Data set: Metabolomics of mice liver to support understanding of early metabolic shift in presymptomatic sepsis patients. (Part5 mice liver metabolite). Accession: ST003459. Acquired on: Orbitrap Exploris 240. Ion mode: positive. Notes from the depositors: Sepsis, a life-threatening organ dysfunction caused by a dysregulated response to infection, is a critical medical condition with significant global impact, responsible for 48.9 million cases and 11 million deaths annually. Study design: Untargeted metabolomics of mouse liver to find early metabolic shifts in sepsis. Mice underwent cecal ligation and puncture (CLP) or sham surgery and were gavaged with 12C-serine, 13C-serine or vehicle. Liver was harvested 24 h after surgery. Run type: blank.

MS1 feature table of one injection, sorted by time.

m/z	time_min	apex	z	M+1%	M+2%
103.075	6.34	6.0e4	-	-	-
244.166	6.34	4.2e4	-	-	-
154.086	6.34	2.4e4	-	-	-
239.137	6.35	2.8e5	-	-	-
418.265	6.35	2.7e5	1	20	-
172.133	6.35	1.8e5	-	-	-
112.112	6.35	4.8e4	-	-	-
342.170	6.35	4.7e4	-	-	-
255.111	6.35	3.1e4	-	-	-
140.107	6.35	3.0e4	-	-	-
127.039	6.35	2.5e4	-	-	-
163.123	6.35	2.5e4	-	-	-
219.123	6.35	2.2e4	-	-	-
225.110	6.36	1.3e5	-	-	-
287.081	6.36	7.7e4	-	-	-
401.239	6.36	3.6e4	-	-	-
163.039	6.36	2.5e4	-	-	-
182.009	6.36	2.4e4	-	-	-
163.112	6.36	2.3e4	-	-	-
380.815	6.36	2.1e4	-	-	-
138.055	6.36	1.9e4	-	-	-
416.213	6.37	2.9e5	-	-	-
230.183	6.37	5.5e4	-	-	-
221.165	6.37	2.4e4	-	-	-
151.061	6.37	2.2e4	-	-	-
204.089	6.37	1.9e4	-	-	-
253.165	6.38	4.2e5	-	-	-
188.152	6.38	2.1e5	-	-	-
102.091	6.38	1.4e5	-	-	-
283.213	6.38	1.2e5	-	-	-
181.086	6.38	6.0e4	-	-	-
106.086	6.38	3.5e4	-	-	-
176.143	6.38	2.0e4	-	-	-
135.080	6.38	1.8e4	-	-	-
197.128	6.40	7.3e4	-	-	-
216.123	6.40	3.3e4	-	-	-
420.319	6.40	2.2e4	-	-	-
278.233	6.41	1.3e5	-	-	-
246.206	6.41	5.1e4	-	-	-
149.985	6.41	2.0e4	-	-	-
